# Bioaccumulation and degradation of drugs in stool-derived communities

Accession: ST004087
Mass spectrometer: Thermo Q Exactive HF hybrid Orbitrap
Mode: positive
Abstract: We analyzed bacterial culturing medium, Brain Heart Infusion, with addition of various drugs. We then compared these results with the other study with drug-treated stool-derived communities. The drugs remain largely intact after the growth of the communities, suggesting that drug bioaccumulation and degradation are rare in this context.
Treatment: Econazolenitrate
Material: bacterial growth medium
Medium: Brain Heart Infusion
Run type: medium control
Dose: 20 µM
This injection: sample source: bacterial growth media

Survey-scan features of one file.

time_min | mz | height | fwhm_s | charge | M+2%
0.76 | 301.048 | 9.0e5 | 4 | - | -
0.76 | 296.135 | 8.5e5 | 6 | - | -
0.76 | 237.123 | 7.4e5 | 5 | - | -
0.76 | 296.069 | 6.9e5 | 4 | - | -
0.76 | 132.066 | 6.8e5 | 3 | - | -
0.76 | 547.279 | 6.6e5 | 4 | - | -
0.77 | 156.066 | 4.5e6 | 3 | 1 | -
0.77 | 124.087 | 4.5e6 | 6 | - | -
0.77 | 174.076 | 2.0e6 | 3 | - | -
0.77 | 196.058 | 8.0e5 | 2 | - | -
0.77 | 223.988 | 7.8e5 | 12 | - | -
0.77 | 342.075 | 7.6e5 | 5 | - | -
0.77 | 291.134 | 7.0e5 | 9 | - | -
0.77 | 212.092 | 6.7e5 | 8 | - | -
0.77 | 224.139 | 5.2e5 | 6 | - | -
0.77 | 439.132 | 6.1e5 | 3 | - | -
0.77 | 287.160 | 3.5e5 | 10 | - | -
0.77 | 210.076 | 3.3e5 | 4 | - | -
0.78 | 511.255 | 9.8e5 | 6 | 1 | -
0.78 | 387.203 | 3.6e5 | 5 | - | -
0.78 | 345.079 | 3.5e5 | 2 | - | -
0.79 | 88.112 | 4.0e6 | 8 | - | -
0.79 | 291.155 | 1.5e6 | 5 | - | -
0.79 | 159.113 | 1.3e6 | 7 | - | -
0.79 | 183.989 | 1.3e6 | 16 | - | -
0.79 | 70.066 | 8.0e5 | 10 | - | -
0.79 | 247.108 | 7.9e5 | 4 | - | -
0.79 | 382.036 | 6.6e5 | 8 | - | -
0.79 | 358.057 | 6.3e5 | 4 | - | -
0.79 | 169.076 | 4.2e6 | 4 | - | -
0.79 | 98.512 | 3.1e6 | 6 | - | -
0.79 | 60.045 | 2.7e6 | 7 | - | -
0.79 | 158.081 | 2.0e6 | 5 | - | -
0.79 | 261.145 | 9.9e5 | 7 | - | -
0.80 | 227.154 | 3.3e6 | 7 | 1 | -
0.80 | 138.995 | 2.8e6 | 17 | - | -
0.80 | 176.092 | 2.5e6 | 2 | - | -
0.80 | 180.990 | 1.9e6 | 16 | - | -
0.80 | 200.996 | 9.2e5 | 14 | - | -
0.80 | 252.123 | 7.9e5 | 6 | - | -
